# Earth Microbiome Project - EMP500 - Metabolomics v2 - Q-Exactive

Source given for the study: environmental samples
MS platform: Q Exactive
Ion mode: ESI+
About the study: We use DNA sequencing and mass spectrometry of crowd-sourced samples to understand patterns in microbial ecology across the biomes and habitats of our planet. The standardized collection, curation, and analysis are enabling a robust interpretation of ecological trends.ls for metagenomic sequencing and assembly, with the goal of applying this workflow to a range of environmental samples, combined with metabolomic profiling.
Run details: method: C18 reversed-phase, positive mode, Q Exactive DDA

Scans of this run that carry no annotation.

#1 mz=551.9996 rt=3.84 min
58.0199; 5.9,
152.9147; 7.1,
154.1293; 7.7,
154.9397; 8.1,
162.9005; 7.0,
164.0818; 35.4,
171.9392; 10.9,
176.0820; 100.0,
193.1089; 63.5,
210.1345; 12.2,
219.0879; 51.8,
235.2241; 7.4,
236.1144; 90.3,
244.9275; 7.4,
262.0935; 23.1,
280.2317; 7.2,
360.1642; 7.3,
364.0410; 23.2,
381.0669; 74.7,
407.0450; 39.0,
427.0874; 7.9

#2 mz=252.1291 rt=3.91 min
156.9362; 4.8,
160.9472; 20.1,
162.9450; 21.5,
188.9417; 5.5,
196.8422; 23.3,
223.8531; 100.0,
239.8481; 12.1,
252.1283; 31.0

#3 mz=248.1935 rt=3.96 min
124.0868; 8.7,
125.0906; 5.6,
138.0664; 3.7,
194.1900; 2.3,
225.1906; 45.4,
239.1882; 76.6,
248.1934; 100.0

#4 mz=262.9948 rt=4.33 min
108.0502; 37.4,
129.0610; 100.0,
145.0765; 4.1,
160.0854; 3.4,
172.0869; 11.0,
173.0709; 4.3,
175.9154; 3.0,
198.0653; 5.9,
203.0927; 3.4,
215.0929; 37.2,
240.0878; 7.2,
251.8478; 38.9,
254.1821; 3.3,
257.1157; 4.9

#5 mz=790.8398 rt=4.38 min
60.0560; 11.1,
122.0719; 8.9,
133.8779; 5.3,
161.0825; 21.3,
170.0707; 7.2,
185.0822; 14.9,
187.0969; 7.3,
198.0668; 5.4,
201.0758; 5.7,
203.0926; 10.0,
213.0773; 64.0,
214.0600; 5.9,
215.0930; 11.6,
231.0869; 31.1,
238.0732; 10.2,
243.0988; 18.0,
255.0988; 100.0,
257.1148; 6.4,
260.1237; 8.0,
272.1253; 39.2,
668.8000; 5.7,
773.2939; 6.6

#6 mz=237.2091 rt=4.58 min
56.9651; 4.8,
146.0388; 2.9,
158.0842; 18.8,
211.1009; 2.8,
222.1400; 3.5,
228.2031; 6.9,
229.1099; 3.4,
237.2086; 100.0

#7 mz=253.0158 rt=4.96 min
117.8553; 4.9,
130.0646; 9.2,
131.0729; 43.3,
143.0729; 16.0,
157.0759; 5.5,
172.0997; 78.9,
197.9735; 6.0,
211.1472; 11.4,
211.9894; 18.4,
223.9891; 10.8,
237.9921; 6.4,
253.0157; 100.0

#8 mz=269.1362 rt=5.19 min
91.8666; 4.5,
141.9128; 4.2,
147.0805; 16.5,
171.8914; 4.8,
183.1163; 4.3,
199.1478; 5.2,
209.1334; 5.0,
251.1432; 5.9,
251.8472; 12.0,
269.1333; 100.0

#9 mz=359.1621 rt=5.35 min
91.8681; 4.2,
105.0701; 4.0,
133.8998; 4.2,
191.0677; 6.7,
197.1279; 4.1,
256.2643; 17.6,
323.1979; 7.1,
341.2090; 29.0,
359.1621; 100.0

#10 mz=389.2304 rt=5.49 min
91.8647; 11.3,
91.8699; 13.2,
112.0057; 5.7,
120.9299; 5.0,
240.2856; 6.6,
251.8481; 6.1,
353.3294; 6.7,
389.2272; 100.0

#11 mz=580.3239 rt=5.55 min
65.0202; 4.8,
91.8670; 8.4,
111.0443; 10.0,
137.0596; 43.7,
164.9207; 5.2,
216.0645; 6.4,
287.2361; 10.3,
305.2473; 6.4,
333.2421; 100.0,
351.2529; 19.1,
376.2812; 6.4,
407.2794; 42.7,
435.0354; 6.3,
439.3041; 7.7,
487.2471; 14.2,
526.5397; 6.8,
530.2871; 8.4

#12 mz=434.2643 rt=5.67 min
134.9817; 22.6,
322.2717; 100.0,
434.2644; 10.3

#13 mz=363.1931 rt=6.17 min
56.9852; 5.0,
62.9821; 6.6,
90.9767; 20.8,
113.8547; 6.1,
119.0857; 6.6,
158.9639; 12.4,
345.1755; 10.8,
363.1899; 100.0

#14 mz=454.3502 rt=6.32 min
313.2734; 3.5,
351.2870; 32.1,
367.2820; 100.0,
454.3503; 29.5

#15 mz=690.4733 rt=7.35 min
67.9957; 3.4,
91.8648; 3.8,
95.0853; 4.0,
107.1453; 3.2,
148.0039; 100.0,
184.0730; 12.0,
186.2060; 3.6,
312.1252; 28.1,
330.1344; 21.3,
455.7836; 3.7,
488.3277; 4.1,
504.0274; 4.2,
565.4589; 4.0,
615.5830; 4.3

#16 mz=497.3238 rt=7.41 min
104.1070; 10.5,
104.9454; 4.5,
142.9386; 22.0,
205.1221; 5.9,
357.8876; 6.6,
394.2596; 4.8,
437.3170; 6.8,
442.4608; 5.2,
497.3300; 100.0

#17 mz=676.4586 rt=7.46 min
69.9689; 3.3,
86.0966; 6.7,
91.8657; 8.6,
143.1866; 4.0,
148.0039; 100.0,
163.0615; 4.6,
184.0735; 38.8,
298.1086; 12.4,
312.1226; 12.6,
316.1191; 11.4,
330.1365; 5.5,
371.2257; 4.4,
468.7827; 3.8,
497.1068; 4.7,
676.4526; 4.8

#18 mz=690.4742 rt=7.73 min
91.8672; 3.6,
148.0038; 100.0,
184.0733; 6.7,
312.1241; 24.1,
330.1352; 17.2

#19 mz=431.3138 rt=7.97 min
57.0709; 2.7,
90.9767; 32.2,
94.0711; 3.3,
158.9641; 16.9,
183.9373; 2.8,
206.1726; 3.1,
226.9521; 14.1,
304.2892; 3.2,
431.3127; 100.0

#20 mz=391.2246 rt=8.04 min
71.0857; 5.3,
137.0959; 37.5,
149.0231; 5.7,
391.2243; 100.0

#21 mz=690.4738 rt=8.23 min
148.0039; 100.0,
312.1238; 26.7,
330.1348; 24.9,
690.4760; 3.4

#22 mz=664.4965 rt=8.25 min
86.0964; 13.0,
125.0000; 3.2,
148.0037; 24.1,
184.0732; 100.0,
312.1220; 3.5,
330.1364; 4.7

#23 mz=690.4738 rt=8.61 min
148.0038; 100.0,
312.1243; 24.7,
330.1350; 20.0

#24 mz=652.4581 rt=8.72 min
52.9090; 5.3,
75.9801; 6.3,
80.0854; 5.6,
111.8924; 5.3,
148.0038; 100.0,
285.7491; 7.6,
298.1084; 37.6,
312.1219; 7.8,
316.1185; 21.9,
330.1342; 7.2,
550.5685; 6.1

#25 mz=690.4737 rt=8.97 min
148.0039; 100.0,
312.1243; 18.1,
330.1348; 15.8,
690.4713; 3.2

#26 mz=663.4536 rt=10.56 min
56.0148; 4.7,
57.0704; 27.0,
77.0065; 5.0,
143.8719; 4.5,
241.8497; 5.0,
327.0780; 33.7,
381.1551; 5.1,
383.1417; 42.5,
439.2036; 64.4,
472.9908; 5.7,
495.2664; 100.0,
551.3231; 24.4,
601.3863; 6.5,
607.3903; 17.0,
615.0640; 5.1

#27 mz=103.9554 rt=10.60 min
60.0813; 3.7,
62.9295; 100.0

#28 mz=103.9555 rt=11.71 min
60.0812; 3.7,
62.9295; 100.0

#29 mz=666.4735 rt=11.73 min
63.0934; 3.5,
148.0039; 100.0,
295.7522; 4.8,
312.1234; 20.9,
330.1346; 23.8,
392.8278; 4.6,
425.3298; 5.4

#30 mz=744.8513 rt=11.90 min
64.9778; 74.0,
73.0767; 4.4,
84.0126; 5.0,
90.9765; 6.5,
91.8670; 10.4,
200.9522; 100.0,
298.3615; 5.1,
336.9275; 29.7,
404.9137; 7.8,
666.0815; 5.6

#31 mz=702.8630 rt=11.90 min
59.9587; 6.1,
82.9394; 6.5,
90.9766; 50.6,
150.8882; 6.0,
158.9642; 64.1,
226.9514; 100.0,
362.9273; 12.9

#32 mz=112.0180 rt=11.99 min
70.9421; 100.0,
88.0043; 4.0,
88.9524; 71.1,
89.0019; 83.6,
98.0072; 36.1,
106.9629; 18.4

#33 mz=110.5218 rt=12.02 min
72.9373; 4.2,
77.9989; 20.7,
87.0041; 100.0,
88.0041; 24.2,
90.9476; 5.2,
96.0092; 5.5,
97.0095; 7.8

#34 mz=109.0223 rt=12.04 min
67.9352; 100.0,
68.9430; 3.2,
72.9374; 3.9,
77.0013; 13.5,
85.9455; 4.7,
86.0065; 84.8,
88.9524; 3.1,
95.0117; 7.2,
103.9559; 3.2
